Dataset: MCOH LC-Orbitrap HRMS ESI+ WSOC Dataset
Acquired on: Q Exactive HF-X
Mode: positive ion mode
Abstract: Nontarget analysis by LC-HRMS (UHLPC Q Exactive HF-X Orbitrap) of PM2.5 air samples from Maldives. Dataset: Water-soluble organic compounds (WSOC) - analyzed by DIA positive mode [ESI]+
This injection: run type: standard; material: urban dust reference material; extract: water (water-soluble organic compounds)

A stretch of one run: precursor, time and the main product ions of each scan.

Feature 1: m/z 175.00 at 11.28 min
167.1543 -- 35 | 155.0491 -- 39 | 149.0710 -- 84 | 148.0756 -- 96 | 147.0916 -- 61 | 134.0474 -- 32 | 130.0651 -- 100 | 121.0760 -- 34 | 115.0542 -- 42 | 105.0711 -- 60 | 105.0459 -- 33 | 103.0565 -- 55 | 95.0534 -- 38 | 91.0594 -- 69 | 89.0446 -- 40 | 77.0409 -- 48 | 65.0387 -- 48 | 51.0233 -- 66

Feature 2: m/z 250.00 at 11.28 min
234.1487 -- 29 | 209.0363 -- 26 | 183.0442 -- 36 | 152.0621 -- 30 | 128.0621 -- 62 | 115.0543 -- 90 | 105.0460 -- 30 | 103.0777 -- 40 | 103.0565 -- 30 | 95.0534 -- 45 | 91.0594 -- 100 | 89.0446 -- 33 | 79.0590 -- 45 | 77.0409 -- 50 | 65.0387 -- 55 | 59.0606 -- 29 | 59.0494 -- 82 | 53.0389 -- 38

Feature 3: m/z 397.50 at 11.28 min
165.0701 -- 6 | 129.0700 -- 5 | 128.0621 -- 7 | 115.0543 -- 9 | 105.0711 -- 9 | 103.0777 -- 7 | 103.0566 -- 5 | 95.0899 -- 4 | 95.0535 -- 5 | 93.0742 -- 6 | 91.0594 -- 19 | 81.0773 -- 7 | 79.0590 -- 12 | 77.0409 -- 6 | 67.0544 -- 8 | 59.0606 -- 100 | 59.0495 -- 13 | 55.0545 -- 8

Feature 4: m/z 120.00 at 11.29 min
118.0651 -- 26 | 106.0663 -- 36 | 105.0711 -- 82 | 105.0460 -- 35 | 103.0566 -- 53 | 95.0535 -- 39 | 93.0741 -- 26 | 91.0594 -- 100 | 79.0590 -- 48 | 77.0409 -- 31 | 67.0544 -- 41 | 65.0387 -- 53 | 63.0231 -- 29 | 60.0446 -- 39 | 55.0545 -- 50 | 53.0389 -- 38 | 51.0233 -- 74 | 50.0155 -- 42

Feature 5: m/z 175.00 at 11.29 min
167.1543 -- 37 | 149.0711 -- 63 | 148.0757 -- 98 | 147.0917 -- 72 | 130.0651 -- 100 | 121.0760 -- 29 | 115.0542 -- 42 | 105.0711 -- 59 | 103.0566 -- 61 | 95.0534 -- 40 | 91.0594 -- 75 | 89.0446 -- 40 | 79.0590 -- 34 | 77.0409 -- 49 | 65.0387 -- 57 | 63.0231 -- 32 | 53.0389 -- 31 | 51.0233 -- 64

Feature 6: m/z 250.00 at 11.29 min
234.1487 -- 38 | 209.0364 -- 36 | 152.0621 -- 35 | 128.0620 -- 64 | 115.0542 -- 94 | 105.0711 -- 28 | 105.0460 -- 30 | 103.0777 -- 36 | 103.0565 -- 34 | 95.0534 -- 45 | 91.0594 -- 100 | 89.0446 -- 34 | 79.0590 -- 46 | 77.0409 -- 51 | 65.0387 -- 53 | 59.0606 -- 31 | 59.0494 -- 72 | 53.0389 -- 37

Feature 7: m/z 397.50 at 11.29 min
165.0701 -- 6 | 129.0699 -- 5 | 128.0621 -- 8 | 115.0543 -- 10 | 105.0711 -- 9 | 103.0777 -- 8 | 103.0566 -- 6 | 95.0898 -- 5 | 95.0535 -- 6 | 93.0741 -- 6 | 91.0594 -- 21 | 81.0772 -- 8 | 79.0590 -- 13 | 77.0409 -- 6 | 67.0543 -- 9 | 65.0387 -- 5 | 59.0606 -- 100 | 55.0545 -- 8

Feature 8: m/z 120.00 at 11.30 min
118.0650 -- 25 | 106.0663 -- 37 | 105.0711 -- 79 | 105.0459 -- 33 | 103.0565 -- 50 | 95.0534 -- 39 | 93.0741 -- 27 | 91.0594 -- 100 | 79.0590 -- 50 | 77.0409 -- 29 | 67.0543 -- 39 | 65.0387 -- 53 | 63.0231 -- 34 | 60.0446 -- 42 | 55.0545 -- 47 | 53.0389 -- 38 | 51.0233 -- 80 | 50.0155 -- 44

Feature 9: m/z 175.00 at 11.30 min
167.1542 -- 38 | 149.0710 -- 55 | 148.0756 -- 95 | 147.0916 -- 90 | 130.0651 -- 100 | 115.0542 -- 46 | 105.0710 -- 60 | 103.0565 -- 62 | 95.0534 -- 37 | 93.0741 -- 31 | 91.0593 -- 73 | 89.0446 -- 38 | 79.0590 -- 32 | 77.0409 -- 48 | 65.0387 -- 58 | 63.0231 -- 32 | 53.0389 -- 31 | 51.0233 -- 63

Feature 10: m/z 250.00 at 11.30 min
234.1487 -- 42 | 209.0364 -- 47 | 152.0621 -- 32 | 128.0620 -- 70 | 115.0542 -- 100 | 105.0711 -- 29 | 105.0460 -- 32 | 103.0777 -- 30 | 103.0566 -- 34 | 95.0534 -- 47 | 91.0594 -- 99 | 89.0446 -- 34 | 79.0590 -- 47 | 77.0409 -- 54 | 65.0387 -- 56 | 59.0606 -- 32 | 59.0494 -- 56 | 53.0389 -- 39

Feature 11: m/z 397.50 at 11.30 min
165.0701 -- 5 | 129.0700 -- 4 | 128.0621 -- 7 | 115.0543 -- 9 | 105.0711 -- 8 | 103.0777 -- 6 | 103.0566 -- 5 | 95.0899 -- 4 | 95.0535 -- 5 | 93.0742 -- 6 | 91.0594 -- 18 | 81.0773 -- 7 | 79.0590 -- 12 | 77.0409 -- 6 | 67.0544 -- 8 | 65.0387 -- 4 | 59.0606 -- 100 | 55.0545 -- 7

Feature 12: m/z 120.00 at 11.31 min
106.0663 -- 39 | 105.0711 -- 79 | 105.0459 -- 34 | 103.0566 -- 52 | 95.0534 -- 37 | 93.0741 -- 25 | 91.0594 -- 100 | 81.0772 -- 27 | 79.0590 -- 51 | 77.0409 -- 31 | 67.0543 -- 46 | 65.0387 -- 53 | 63.0231 -- 34 | 60.0446 -- 37 | 55.0545 -- 52 | 53.0389 -- 36 | 51.0233 -- 69 | 50.0155 -- 39

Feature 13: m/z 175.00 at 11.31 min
167.1543 -- 30 | 149.0709 -- 43 | 148.0756 -- 77 | 147.0916 -- 100 | 130.0651 -- 87 | 115.0542 -- 47 | 105.0711 -- 52 | 103.0565 -- 57 | 95.0534 -- 38 | 93.0741 -- 29 | 91.0594 -- 74 | 89.0446 -- 38 | 79.0590 -- 32 | 77.0409 -- 46 | 65.0387 -- 55 | 63.0231 -- 34 | 53.0389 -- 32 | 51.0233 -- 58

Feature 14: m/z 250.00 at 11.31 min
234.1487 -- 29 | 209.0364 -- 33 | 152.0621 -- 32 | 128.0620 -- 64 | 115.0542 -- 90 | 105.0711 -- 25 | 105.0459 -- 31 | 103.0565 -- 33 | 95.0534 -- 45 | 91.0594 -- 100 | 89.0446 -- 33 | 79.0590 -- 47 | 77.0409 -- 51 | 67.0543 -- 24 | 65.0387 -- 55 | 59.0606 -- 32 | 59.0494 -- 39 | 53.0389 -- 39

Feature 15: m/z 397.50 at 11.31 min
165.0701 -- 5 | 128.0621 -- 6 | 115.0543 -- 8 | 105.0711 -- 8 | 103.0777 -- 5 | 103.0566 -- 5 | 95.0899 -- 4 | 95.0535 -- 5 | 93.0741 -- 6 | 91.0594 -- 19 | 81.0773 -- 7 | 79.0590 -- 12 | 77.0409 -- 6 | 67.0544 -- 8 | 65.0387 -- 4 | 59.0606 -- 100 | 55.0545 -- 7 | 53.0389 -- 4

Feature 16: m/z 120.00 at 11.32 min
106.0663 -- 42 | 105.0711 -- 70 | 105.0459 -- 34 | 103.0566 -- 48 | 95.0534 -- 41 | 93.0741 -- 28 | 91.0594 -- 100 | 81.0772 -- 28 | 79.0590 -- 56 | 77.0409 -- 33 | 67.0543 -- 46 | 65.0387 -- 59 | 63.0231 -- 37 | 60.0446 -- 45 | 55.0545 -- 52 | 53.0389 -- 37 | 51.0233 -- 78 | 50.0155 -- 43

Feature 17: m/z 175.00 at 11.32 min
167.1542 -- 25 | 149.0709 -- 29 | 148.0756 -- 58 | 147.0916 -- 100 | 130.0651 -- 64 | 115.0542 -- 45 | 105.0711 -- 43 | 103.0565 -- 49 | 95.0534 -- 33 | 93.0741 -- 26 | 91.0594 -- 64 | 89.0446 -- 33 | 79.0590 -- 29 | 77.0409 -- 44 | 65.0387 -- 49 | 63.0231 -- 32 | 53.0389 -- 30 | 51.0233 -- 53

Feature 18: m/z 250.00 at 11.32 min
234.1487 -- 29 | 209.0364 -- 33 | 152.0621 -- 30 | 128.0620 -- 65 | 115.0542 -- 98 | 105.0711 -- 26 | 105.0460 -- 31 | 103.0565 -- 34 | 95.0534 -- 48 | 91.0594 -- 100 | 89.0446 -- 31 | 81.0772 -- 26 | 79.0590 -- 49 | 77.0409 -- 51 | 65.0387 -- 55 | 59.0606 -- 37 | 59.0494 -- 31 | 53.0389 -- 43

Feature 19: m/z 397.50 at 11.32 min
165.0701 -- 5 | 128.0621 -- 6 | 115.0543 -- 9 | 105.0712 -- 7 | 103.0778 -- 4 | 103.0566 -- 5 | 95.0899 -- 4 | 95.0535 -- 6 | 93.0742 -- 6 | 91.0594 -- 19 | 81.0773 -- 7 | 79.0591 -- 12 | 77.0409 -- 6 | 67.0544 -- 9 | 65.0388 -- 4 | 59.0606 -- 100 | 55.0546 -- 7 | 53.0389 -- 4

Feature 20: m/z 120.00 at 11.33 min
106.0663 -- 46 | 105.0711 -- 65 | 105.0459 -- 33 | 103.0566 -- 45 | 95.0534 -- 42 | 93.0741 -- 24 | 91.0594 -- 100 | 81.0772 -- 26 | 79.0590 -- 51 | 77.0409 -- 28 | 67.0543 -- 43 | 65.0387 -- 52 | 63.0231 -- 36 | 60.0446 -- 43 | 55.0545 -- 54 | 53.0389 -- 33 | 51.0233 -- 64 | 50.0155 -- 35

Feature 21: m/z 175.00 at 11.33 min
149.0710 -- 24 | 148.0757 -- 43 | 147.0916 -- 100 | 130.0651 -- 52 | 115.0542 -- 37 | 105.0711 -- 37 | 103.0566 -- 36 | 95.0534 -- 28 | 93.0741 -- 22 | 91.0594 -- 53 | 89.0446 -- 29 | 81.0772 -- 21 | 79.0590 -- 25 | 77.0409 -- 32 | 65.0387 -- 40 | 63.0231 -- 26 | 53.0389 -- 24 | 51.0233 -- 38

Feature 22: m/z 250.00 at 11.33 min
209.0364 -- 25 | 152.0621 -- 28 | 128.0621 -- 63 | 115.0543 -- 97 | 105.0711 -- 28 | 105.0460 -- 31 | 103.0566 -- 31 | 95.0535 -- 44 | 91.0594 -- 100 | 89.0446 -- 32 | 81.0773 -- 25 | 79.0590 -- 46 | 77.0409 -- 50 | 67.0544 -- 26 | 65.0387 -- 60 | 59.0606 -- 39 | 59.0494 -- 27 | 53.0389 -- 43

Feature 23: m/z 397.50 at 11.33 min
165.0701 -- 5 | 129.0700 -- 4 | 128.0621 -- 6 | 115.0543 -- 9 | 105.0712 -- 8 | 103.0566 -- 5 | 95.0899 -- 4 | 95.0535 -- 6 | 93.0742 -- 6 | 91.0594 -- 19 | 81.0773 -- 7 | 79.0591 -- 12 | 77.0409 -- 5 | 67.0544 -- 9 | 65.0387 -- 4 | 59.0606 -- 100 | 55.0546 -- 8 | 53.0389 -- 4

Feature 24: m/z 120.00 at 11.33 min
106.0663 -- 52 | 105.0711 -- 56 | 105.0459 -- 35 | 103.0565 -- 43 | 95.0534 -- 38 | 93.0741 -- 27 | 91.0594 -- 100 | 81.0772 -- 27 | 79.0590 -- 52 | 77.0409 -- 29 | 67.0543 -- 46 | 65.0387 -- 60 | 63.0231 -- 38 | 60.0446 -- 44 | 55.0545 -- 50 | 53.0389 -- 37 | 51.0233 -- 60 | 50.0155 -- 36

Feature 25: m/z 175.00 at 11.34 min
148.0756 -- 31 | 147.0916 -- 100 | 130.0651 -- 44 | 115.0542 -- 36 | 106.0663 -- 23 | 105.0711 -- 35 | 103.0565 -- 33 | 95.0534 -- 27 | 93.0741 -- 20 | 91.0594 -- 53 | 89.0446 -- 29 | 81.0772 -- 20 | 79.0590 -- 26 | 77.0409 -- 31 | 65.0387 -- 41 | 63.0231 -- 29 | 53.0389 -- 25 | 51.0233 -- 43

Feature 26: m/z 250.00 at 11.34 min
190.1226 -- 23 | 152.0621 -- 26 | 128.0620 -- 58 | 115.0542 -- 93 | 105.0711 -- 27 | 105.0459 -- 31 | 103.0565 -- 29 | 95.0534 -- 46 | 91.0594 -- 100 | 89.0446 -- 32 | 81.0772 -- 25 | 79.0590 -- 50 | 77.0409 -- 54 | 67.0543 -- 25 | 65.0387 -- 61 | 59.0606 -- 40 | 59.0494 -- 28 | 53.0389 -- 38

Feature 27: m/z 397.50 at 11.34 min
165.0701 -- 6 | 129.0700 -- 4 | 128.0621 -- 7 | 115.0543 -- 10 | 105.0712 -- 9 | 103.0567 -- 5 | 95.0899 -- 4 | 95.0535 -- 6 | 93.0742 -- 6 | 91.0595 -- 20 | 81.0773 -- 7 | 79.0591 -- 13 | 77.0410 -- 6 | 67.0544 -- 9 | 65.0387 -- 4 | 59.0607 -- 100 | 55.0546 -- 8 | 53.0389 -- 4

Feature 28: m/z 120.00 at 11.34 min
108.0820 -- 26 | 106.0663 -- 50 | 105.0711 -- 54 | 105.0460 -- 35 | 103.0566 -- 41 | 95.0534 -- 41 | 91.0594 -- 100 | 81.0772 -- 29 | 79.0590 -- 59 | 77.0409 -- 26 | 67.0543 -- 51 | 65.0387 -- 60 | 63.0231 -- 40 | 60.0446 -- 47 | 55.0545 -- 56 | 53.0389 -- 38 | 51.0233 -- 62 | 50.0155 -- 34

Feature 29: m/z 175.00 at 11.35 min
167.1543 -- 19 | 148.0757 -- 27 | 147.0916 -- 100 | 130.0651 -- 38 | 115.0542 -- 37 | 106.0663 -- 21 | 105.0711 -- 32 | 105.0459 -- 19 | 103.0565 -- 29 | 95.0534 -- 27 | 91.0594 -- 55 | 89.0446 -- 31 | 79.0590 -- 24 | 77.0409 -- 35 | 65.0387 -- 42 | 63.0231 -- 29 | 53.0389 -- 22 | 51.0233 -- 39

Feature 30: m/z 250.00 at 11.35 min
190.1226 -- 28 | 183.0441 -- 28 | 152.0621 -- 29 | 128.0621 -- 54 | 115.0543 -- 95 | 105.0711 -- 27 | 105.0460 -- 32 | 103.0566 -- 27 | 95.0535 -- 44 | 91.0594 -- 100 | 89.0446 -- 33 | 79.0590 -- 47 | 77.0409 -- 53 | 67.0544 -- 26 | 65.0387 -- 64 | 59.0606 -- 34 | 59.0494 -- 32 | 53.0389 -- 42

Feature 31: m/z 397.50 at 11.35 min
165.0701 -- 6 | 129.0700 -- 4 | 128.0621 -- 6 | 115.0543 -- 10 | 105.0712 -- 9 | 103.0566 -- 5 | 95.0899 -- 5 | 95.0535 -- 6 | 93.0742 -- 7 | 91.0594 -- 20 | 81.0773 -- 7 | 79.0590 -- 13 | 77.0409 -- 7 | 67.0544 -- 9 | 65.0387 -- 4 | 59.0606 -- 100 | 55.0546 -- 9 | 53.0389 -- 5

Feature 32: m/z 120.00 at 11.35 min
108.0820 -- 25 | 106.0663 -- 48 | 105.0711 -- 46 | 105.0459 -- 33 | 103.0565 -- 35 | 95.0534 -- 37 | 91.0594 -- 100 | 81.0772 -- 30 | 79.0590 -- 55 | 77.0409 -- 26 | 67.0543 -- 47 | 65.0387 -- 57 | 63.0231 -- 41 | 60.0446 -- 47 | 55.0545 -- 52 | 53.0389 -- 38 | 51.0233 -- 65 | 50.0155 -- 36

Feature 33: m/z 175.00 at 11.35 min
167.1543 -- 20 | 148.0757 -- 24 | 147.0917 -- 100 | 130.0652 -- 36 | 115.0542 -- 42 | 106.0664 -- 20 | 105.0711 -- 29 | 103.0566 -- 28 | 95.0534 -- 28 | 91.0594 -- 56 | 89.0446 -- 33 | 81.0772 -- 20 | 79.0590 -- 25 | 77.0409 -- 35 | 65.0387 -- 48 | 63.0231 -- 32 | 53.0389 -- 26 | 51.0233 -- 42

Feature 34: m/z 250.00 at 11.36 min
190.1226 -- 28 | 183.0441 -- 25 | 152.0621 -- 28 | 128.0621 -- 58 | 115.0542 -- 92 | 106.0664 -- 27 | 105.0711 -- 26 | 105.0460 -- 27 | 103.0566 -- 27 | 95.0534 -- 41 | 91.0594 -- 100 | 89.0446 -- 33 | 79.0590 -- 45 | 77.0409 -- 53 | 65.0387 -- 58 | 59.0606 -- 31 | 59.0494 -- 45 | 53.0389 -- 36

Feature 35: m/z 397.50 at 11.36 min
165.0701 -- 5 | 128.0621 -- 7 | 115.0543 -- 9 | 105.0712 -- 9 | 103.0778 -- 5 | 103.0567 -- 5 | 95.0899 -- 4 | 95.0535 -- 5 | 93.0742 -- 6 | 91.0595 -- 19 | 81.0773 -- 8 | 79.0591 -- 12 | 77.0410 -- 6 | 67.0544 -- 9 | 65.0388 -- 4 | 59.0606 -- 100 | 55.0546 -- 8 | 53.0389 -- 4

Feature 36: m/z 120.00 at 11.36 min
108.0820 -- 30 | 106.0663 -- 43 | 105.0711 -- 41 | 105.0460 -- 33 | 103.0566 -- 34 | 98.9876 -- 31 | 95.0535 -- 38 | 91.0594 -- 100 | 81.0773 -- 27 | 79.0590 -- 54 | 67.0544 -- 49 | 65.0387 -- 53 | 63.0231 -- 35 | 60.0446 -- 45 | 55.0545 -- 46 | 53.0389 -- 34 | 51.0233 -- 57 | 50.0155 -- 32

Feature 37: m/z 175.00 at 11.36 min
167.1543 -- 23 | 147.0917 -- 100 | 130.0652 -- 33 | 115.0543 -- 38 | 106.0664 -- 22 | 105.0711 -- 33 | 103.0566 -- 25 | 95.0534 -- 27 | 93.0741 -- 22 | 91.0594 -- 59 | 89.0446 -- 31 | 81.0772 -- 22 | 79.0590 -- 25 | 77.0409 -- 34 | 65.0387 -- 42 | 63.0231 -- 29 | 53.0389 -- 24 | 51.0233 -- 36

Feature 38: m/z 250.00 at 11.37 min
190.1227 -- 31 | 152.0622 -- 27 | 128.0621 -- 57 | 115.0543 -- 91 | 106.0664 -- 26 | 105.0711 -- 24 | 105.0460 -- 29 | 103.0778 -- 27 | 103.0566 -- 26 | 95.0535 -- 42 | 91.0594 -- 100 | 89.0447 -- 34 | 79.0591 -- 46 | 77.0409 -- 51 | 65.0387 -- 64 | 59.0606 -- 31 | 59.0494 -- 66 | 53.0389 -- 39

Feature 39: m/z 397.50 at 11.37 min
165.0701 -- 6 | 147.1016 -- 5 | 128.0621 -- 7 | 115.0543 -- 10 | 105.0712 -- 8 | 103.0778 -- 7 | 103.0567 -- 5 | 95.0899 -- 5 | 95.0535 -- 6 | 93.0742 -- 6 | 91.0595 -- 19 | 81.0773 -- 7 | 79.0591 -- 12 | 77.0410 -- 6 | 67.0544 -- 9 | 59.0606 -- 100 | 59.0495 -- 14 | 55.0546 -- 8

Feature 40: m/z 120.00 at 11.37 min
108.0819 -- 36 | 106.0663 -- 38 | 105.0711 -- 41 | 105.0460 -- 29 | 103.0566 -- 37 | 98.9875 -- 48 | 95.0534 -- 40 | 91.0594 -- 100 | 81.0772 -- 31 | 79.0590 -- 54 | 67.0543 -- 47 | 65.0387 -- 58 | 63.0231 -- 34 | 60.0446 -- 48 | 55.0545 -- 45 | 53.0389 -- 34 | 51.0233 -- 56 | 50.0155 -- 33

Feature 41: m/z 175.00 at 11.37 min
167.1543 -- 23 | 147.0916 -- 100 | 130.0651 -- 33 | 115.0542 -- 45 | 105.0711 -- 35 | 105.0459 -- 22 | 103.0565 -- 26 | 95.0534 -- 31 | 93.0741 -- 23 | 91.0594 -- 63 | 89.0446 -- 33 | 81.0772 -- 24 | 79.0590 -- 29 | 77.0409 -- 37 | 65.0387 -- 49 | 63.0231 -- 31 | 53.0389 -- 26 | 51.0233 -- 43

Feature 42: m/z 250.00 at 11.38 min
190.1226 -- 32 | 152.0621 -- 27 | 128.0620 -- 58 | 115.0542 -- 89 | 105.0711 -- 24 | 105.0459 -- 27 | 103.0777 -- 27 | 103.0565 -- 25 | 95.0534 -- 40 | 91.0594 -- 100 | 89.0446 -- 33 | 79.0590 -- 43 | 77.0409 -- 49 | 67.0543 -- 24 | 65.0387 -- 63 | 59.0606 -- 27 | 59.0494 -- 68 | 53.0389 -- 40

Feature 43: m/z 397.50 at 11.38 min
165.0701 -- 6 | 147.1016 -- 5 | 129.0700 -- 5 | 128.0621 -- 8 | 115.0543 -- 10 | 105.0712 -- 9 | 103.0778 -- 7 | 103.0566 -- 6 | 95.0535 -- 6 | 93.0742 -- 6 | 91.0594 -- 21 | 81.0773 -- 8 | 79.0590 -- 13 | 77.0409 -- 6 | 67.0544 -- 9 | 59.0606 -- 100 | 59.0495 -- 15 | 55.0546 -- 8

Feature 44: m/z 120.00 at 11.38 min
108.0819 -- 31 | 106.0663 -- 31 | 105.0710 -- 36 | 105.0459 -- 30 | 103.0565 -- 33 | 98.9875 -- 53 | 95.0534 -- 37 | 91.0594 -- 100 | 81.0772 -- 29 | 79.0590 -- 53 | 67.0543 -- 46 | 65.0387 -- 53 | 63.0231 -- 35 | 60.0446 -- 48 | 55.0545 -- 47 | 53.0389 -- 35 | 51.0233 -- 58 | 50.0155 -- 37

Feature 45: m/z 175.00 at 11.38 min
167.1543 -- 24 | 147.0916 -- 100 | 130.0651 -- 32 | 119.0855 -- 24 | 115.0542 -- 47 | 105.0711 -- 40 | 103.0565 -- 26 | 95.0534 -- 34 | 93.0741 -- 25 | 91.0594 -- 70 | 89.0446 -- 35 | 81.0772 -- 26 | 79.0590 -- 33 | 77.0409 -- 34 | 65.0387 -- 51 | 63.0231 -- 32 | 53.0389 -- 30 | 51.0233 -- 45

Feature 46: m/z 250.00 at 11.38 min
190.1225 -- 35 | 152.0621 -- 27 | 128.0620 -- 59 | 115.0542 -- 93 | 106.0663 -- 26 | 105.0711 -- 25 | 105.0460 -- 29 | 103.0777 -- 27 | 103.0565 -- 26 | 95.0534 -- 39 | 91.0594 -- 100 | 89.0446 -- 31 | 79.0590 -- 43 | 77.0409 -- 47 | 65.0387 -- 61 | 59.0606 -- 24 | 59.0494 -- 64 | 53.0389 -- 39

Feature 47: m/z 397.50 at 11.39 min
165.0701 -- 6 | 129.0699 -- 5 | 128.0621 -- 7 | 115.0543 -- 11 | 105.0711 -- 9 | 103.0777 -- 6 | 103.0566 -- 6 | 95.0535 -- 6 | 93.0742 -- 6 | 91.0594 -- 22 | 81.0773 -- 8 | 79.0590 -- 14 | 77.0409 -- 7 | 67.0544 -- 10 | 65.0387 -- 5 | 59.0606 -- 100 | 59.0494 -- 15 | 55.0545 -- 10

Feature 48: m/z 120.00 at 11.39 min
108.0819 -- 29 | 106.0663 -- 29 | 105.0711 -- 34 | 105.0459 -- 28 | 103.0565 -- 32 | 98.9875 -- 59 | 95.0534 -- 36 | 91.0594 -- 100 | 81.0772 -- 29 | 79.0590 -- 50 | 67.0543 -- 47 | 65.0387 -- 48 | 63.0231 -- 28 | 60.0446 -- 44 | 55.0545 -- 45 | 53.0389 -- 35 | 51.0233 -- 52 | 50.0155 -- 30

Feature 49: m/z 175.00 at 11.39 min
147.0916 -- 100 | 130.0651 -- 31 | 119.0855 -- 27 | 115.0542 -- 58 | 107.0867 -- 29 | 105.0711 -- 46 | 103.0565 -- 30 | 95.0534 -- 37 | 93.0741 -- 30 | 91.0594 -- 81 | 89.0446 -- 42 | 81.0772 -- 29 | 79.0590 -- 38 | 77.0409 -- 39 | 65.0387 -- 61 | 63.0231 -- 34 | 53.0389 -- 31 | 51.0233 -- 48

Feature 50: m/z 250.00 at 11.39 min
190.1226 -- 41 | 167.1180 -- 26 | 128.0620 -- 60 | 115.0542 -- 92 | 106.0663 -- 26 | 105.0711 -- 27 | 105.0459 -- 28 | 103.0565 -- 27 | 95.0534 -- 38 | 91.0594 -- 100 | 89.0446 -- 32 | 81.0772 -- 27 | 79.0590 -- 47 | 77.0409 -- 50 | 65.0387 -- 61 | 59.0606 -- 29 | 59.0494 -- 62 | 53.0389 -- 38

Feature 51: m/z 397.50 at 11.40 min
165.0701 -- 6 | 129.0700 -- 5 | 128.0621 -- 7 | 115.0543 -- 10 | 105.0712 -- 9 | 103.0778 -- 6 | 103.0566 -- 5 | 95.0899 -- 5 | 95.0535 -- 6 | 93.0742 -- 7 | 91.0594 -- 21 | 81.0773 -- 8 | 79.0591 -- 14 | 77.0409 -- 7 | 67.0544 -- 9 | 59.0606 -- 100 | 55.0546 -- 9 | 53.0389 -- 5

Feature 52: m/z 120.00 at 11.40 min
108.0820 -- 32 | 106.0663 -- 30 | 105.0711 -- 37 | 105.0459 -- 31 | 103.0565 -- 38 | 98.9875 -- 75 | 95.0534 -- 44 | 91.0594 -- 100 | 81.0772 -- 31 | 79.0590 -- 55 | 67.0543 -- 49 | 65.0387 -- 52 | 63.0231 -- 30 | 60.0446 -- 47 | 55.0545 -- 46 | 53.0389 -- 36 | 51.0233 -- 49 | 50.0155 -- 35

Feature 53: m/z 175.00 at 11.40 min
147.0916 -- 100 | 130.0652 -- 35 | 119.0855 -- 31 | 115.0542 -- 66 | 107.0867 -- 30 | 105.0711 -- 56 | 103.0566 -- 32 | 95.0534 -- 41 | 93.0741 -- 37 | 91.0594 -- 95 | 89.0446 -- 50 | 81.0772 -- 32 | 79.0590 -- 45 | 77.0409 -- 46 | 65.0387 -- 69 | 63.0231 -- 41 | 53.0389 -- 35 | 51.0233 -- 52

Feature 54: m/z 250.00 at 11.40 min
190.1225 -- 45 | 167.1179 -- 32 | 152.0621 -- 28 | 128.0620 -- 58 | 115.0542 -- 89 | 105.0711 -- 25 | 105.0459 -- 25 | 103.0565 -- 27 | 95.0534 -- 41 | 91.0594 -- 100 | 89.0446 -- 29 | 79.0590 -- 46 | 77.0409 -- 45 | 65.0387 -- 61 | 59.0606 -- 28 | 59.0494 -- 46 | 55.0545 -- 25 | 53.0389 -- 38

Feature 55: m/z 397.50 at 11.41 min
165.0701 -- 6 | 129.0700 -- 5 | 128.0621 -- 8 | 115.0543 -- 11 | 105.0711 -- 10 | 103.0566 -- 6 | 95.0898 -- 5 | 95.0535 -- 6 | 93.0741 -- 7 | 91.0594 -- 22 | 81.0773 -- 8 | 79.0590 -- 15 | 77.0409 -- 7 | 67.0544 -- 10 | 65.0387 -- 5 | 59.0606 -- 100 | 55.0545 -- 10 | 53.0389 -- 5

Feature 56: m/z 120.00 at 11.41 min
108.0820 -- 31 | 105.0711 -- 33 | 105.0459 -- 28 | 103.0565 -- 31 | 98.9875 -- 64 | 95.0534 -- 36 | 93.0741 -- 24 | 91.0594 -- 100 | 81.0772 -- 28 | 79.0590 -- 51 | 67.0543 -- 48 | 65.0387 -- 47 | 63.0231 -- 24 | 60.0446 -- 44 | 55.0545 -- 42 | 53.0389 -- 34 | 51.0233 -- 43 | 50.0155 -- 32

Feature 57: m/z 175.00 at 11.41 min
160.0757 -- 35 | 147.0916 -- 96 | 119.0856 -- 35 | 115.0542 -- 67 | 105.0711 -- 64 | 103.0565 -- 35 | 95.0898 -- 34 | 95.0534 -- 40 | 93.0741 -- 44 | 91.0594 -- 100 | 89.0446 -- 51 | 81.0772 -- 38 | 79.0590 -- 49 | 77.0409 -- 47 | 65.0387 -- 73 | 63.0231 -- 41 | 53.0389 -- 41 | 51.0233 -- 53

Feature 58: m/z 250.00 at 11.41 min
190.1226 -- 46 | 167.1179 -- 32 | 152.0621 -- 26 | 128.0621 -- 57 | 115.0543 -- 91 | 105.0711 -- 25 | 105.0460 -- 30 | 103.0566 -- 28 | 95.0535 -- 41 | 91.0594 -- 100 | 89.0446 -- 29 | 79.0590 -- 44 | 77.0409 -- 49 | 65.0387 -- 59 | 59.0606 -- 29 | 59.0494 -- 34 | 55.0545 -- 24 | 53.0389 -- 38

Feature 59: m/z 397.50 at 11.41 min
165.0701 -- 6 | 152.0623 -- 5 | 129.0700 -- 5 | 128.0621 -- 8 | 115.0543 -- 11 | 105.0712 -- 9 | 103.0566 -- 6 | 95.0899 -- 5 | 95.0535 -- 6 | 93.0742 -- 7 | 91.0594 -- 22 | 81.0773 -- 8 | 79.0591 -- 13 | 77.0409 -- 7 | 67.0544 -- 10 | 65.0388 -- 5 | 59.0606 -- 100 | 55.0546 -- 8

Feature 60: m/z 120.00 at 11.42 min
108.0819 -- 25 | 105.0711 -- 36 | 105.0459 -- 29 | 103.0566 -- 28 | 98.9875 -- 61 | 95.0534 -- 35 | 93.0741 -- 27 | 91.0594 -- 100 | 81.0772 -- 27 | 79.0590 -- 47 | 67.0543 -- 41 | 65.0387 -- 44 | 63.0231 -- 22 | 60.0446 -- 38 | 55.0545 -- 40 | 53.0389 -- 31 | 51.0233 -- 37 | 50.0155 -- 31

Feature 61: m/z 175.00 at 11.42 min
160.0757 -- 41 | 147.0916 -- 76 | 130.0651 -- 31 | 119.0855 -- 35 | 115.0542 -- 65 | 107.0867 -- 32 | 105.0711 -- 68 | 95.0534 -- 46 | 93.0741 -- 41 | 91.0594 -- 100 | 89.0446 -- 50 | 81.0772 -- 33 | 79.0590 -- 49 | 77.0409 -- 46 | 65.0387 -- 68 | 63.0231 -- 37 | 53.0389 -- 36 | 51.0233 -- 52

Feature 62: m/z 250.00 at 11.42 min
190.1226 -- 48 | 167.1179 -- 36 | 162.1277 -- 27 | 152.0621 -- 28 | 128.0620 -- 57 | 115.0542 -- 90 | 105.0711 -- 26 | 105.0460 -- 27 | 103.0565 -- 26 | 95.0534 -- 38 | 91.0594 -- 100 | 89.0446 -- 30 | 79.0590 -- 44 | 77.0409 -- 46 | 65.0387 -- 56 | 59.0606 -- 28 | 59.0494 -- 26 | 53.0389 -- 35

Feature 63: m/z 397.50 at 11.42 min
165.0701 -- 5 | 129.0700 -- 5 | 128.0621 -- 7 | 115.0543 -- 10 | 105.0712 -- 9 | 103.0566 -- 5 | 95.0899 -- 5 | 95.0535 -- 6 | 93.0742 -- 6 | 91.0594 -- 22 | 81.0773 -- 9 | 79.0591 -- 14 | 77.0409 -- 6 | 67.0544 -- 10 | 65.0387 -- 5 | 59.0606 -- 100 | 55.0546 -- 9 | 53.0389 -- 5

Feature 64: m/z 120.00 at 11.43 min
108.0820 -- 27 | 105.0711 -- 36 | 105.0459 -- 27 | 103.0566 -- 29 | 98.9875 -- 52 | 95.0534 -- 37 | 93.0741 -- 33 | 91.0594 -- 100 | 81.0772 -- 26 | 79.0590 -- 48 | 67.0544 -- 46 | 65.0387 -- 45 | 63.0231 -- 22 | 60.0446 -- 40 | 55.0545 -- 40 | 53.0389 -- 31 | 51.0233 -- 40 | 50.0155 -- 28

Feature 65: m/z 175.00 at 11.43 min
161.0597 -- 36 | 160.0757 -- 43 | 147.0916 -- 66 | 139.1117 -- 39 | 119.0855 -- 31 | 115.0542 -- 63 | 105.0711 -- 71 | 95.0534 -- 46 | 93.0741 -- 45 | 91.0594 -- 100 | 89.0446 -- 47 | 81.0772 -- 32 | 79.0590 -- 51 | 77.0409 -- 46 | 65.0387 -- 73 | 63.0231 -- 37 | 53.0389 -- 37 | 51.0233 -- 57

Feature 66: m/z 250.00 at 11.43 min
190.1226 -- 46 | 167.1179 -- 33 | 162.1277 -- 25 | 128.0620 -- 58 | 115.0542 -- 90 | 105.0711 -- 27 | 105.0459 -- 26 | 103.0565 -- 28 | 95.0534 -- 41 | 91.0594 -- 100 | 89.0446 -- 28 | 79.0590 -- 46 | 77.0409 -- 51 | 65.0387 -- 55 | 59.0606 -- 31 | 59.0494 -- 25 | 55.0545 -- 24 | 53.0389 -- 38

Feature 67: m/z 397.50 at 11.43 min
165.0701 -- 6 | 128.0621 -- 7 | 115.0543 -- 10 | 105.0711 -- 10 | 103.0566 -- 5 | 95.0899 -- 5 | 95.0535 -- 6 | 93.0742 -- 7 | 91.0594 -- 22 | 81.0773 -- 8 | 79.0591 -- 14 | 77.0409 -- 6 | 67.0544 -- 10 | 65.0387 -- 5 | 59.0606 -- 100 | 55.0546 -- 9 | 55.0182 -- 4 | 53.0389 -- 5

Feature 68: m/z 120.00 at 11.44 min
108.0820 -- 21 | 105.0711 -- 32 | 105.0460 -- 26 | 103.0566 -- 22 | 98.9875 -- 44 | 95.0534 -- 31 | 93.0741 -- 36 | 91.0594 -- 100 | 81.0772 -- 24 | 79.0590 -- 43 | 69.0336 -- 24 | 67.0544 -- 38 | 65.0387 -- 38 | 60.0446 -- 36 | 55.0545 -- 36 | 53.0389 -- 29 | 51.0233 -- 35 | 50.0155 -- 26

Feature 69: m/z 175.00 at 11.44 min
161.0597 -- 36 | 160.0757 -- 42 | 149.0598 -- 32 | 147.0916 -- 55 | 139.1117 -- 47 | 115.0542 -- 63 | 105.0711 -- 64 | 95.0534 -- 44 | 93.0741 -- 44 | 91.0594 -- 100 | 89.0446 -- 48 | 79.0590 -- 48 | 77.0409 -- 46 | 65.0387 -- 72 | 63.0231 -- 40 | 55.0545 -- 32 | 53.0389 -- 42 | 51.0233 -- 58

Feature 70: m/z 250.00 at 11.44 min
190.1226 -- 39 | 167.1179 -- 33 | 152.0621 -- 27 | 139.0543 -- 24 | 128.0620 -- 66 | 115.0542 -- 98 | 105.0711 -- 29 | 105.0460 -- 29 | 103.0565 -- 31 | 95.0535 -- 43 | 91.0594 -- 100 | 89.0446 -- 34 | 79.0590 -- 46 | 77.0409 -- 48 | 65.0387 -- 55 | 59.0606 -- 30 | 55.0545 -- 24 | 53.0389 -- 38

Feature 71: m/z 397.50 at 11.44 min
165.0701 -- 6 | 129.0700 -- 5 | 128.0621 -- 7 | 115.0543 -- 10 | 105.0712 -- 9 | 103.0566 -- 6 | 95.0899 -- 5 | 95.0535 -- 6 | 93.0742 -- 6 | 91.0594 -- 21 | 81.0773 -- 8 | 79.0591 -- 14 | 77.0409 -- 6 | 67.0544 -- 10 | 65.0387 -- 5 | 59.0606 -- 100 | 55.0546 -- 8 | 53.0389 -- 5

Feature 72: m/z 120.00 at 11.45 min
108.0819 -- 22 | 105.0711 -- 31 | 105.0459 -- 26 | 103.0565 -- 23 | 98.9875 -- 35 | 95.0534 -- 33 | 93.0741 -- 38 | 91.0594 -- 100 | 81.0772 -- 24 | 79.0590 -- 45 | 69.0335 -- 27 | 67.0543 -- 41 | 65.0387 -- 38 | 60.0446 -- 35 | 55.0545 -- 36 | 53.0389 -- 27 | 51.0233 -- 35 | 50.0155 -- 26

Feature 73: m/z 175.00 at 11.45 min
161.0596 -- 37 | 160.0757 -- 48 | 149.0597 -- 40 | 147.0916 -- 45 | 139.1117 -- 50 | 115.0542 -- 58 | 105.0711 -- 65 | 95.0534 -- 41 | 93.0741 -- 43 | 91.0594 -- 100 | 89.0446 -- 45 | 83.0930 -- 49 | 79.0590 -- 43 | 77.0409 -- 41 | 65.0387 -- 65 | 55.0545 -- 44 | 53.0389 -- 39 | 51.0233 -- 47

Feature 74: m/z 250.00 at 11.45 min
190.1226 -- 37 | 167.1179 -- 26 | 161.0596 -- 25 | 152.0621 -- 28 | 139.0543 -- 26 | 128.0620 -- 73 | 115.0542 -- 100 | 105.0711 -- 30 | 105.0459 -- 31 | 103.0565 -- 31 | 95.0534 -- 48 | 91.0594 -- 99 | 89.0446 -- 35 | 79.0590 -- 45 | 77.0409 -- 52 | 65.0387 -- 56 | 59.0606 -- 33 | 53.0389 -- 43
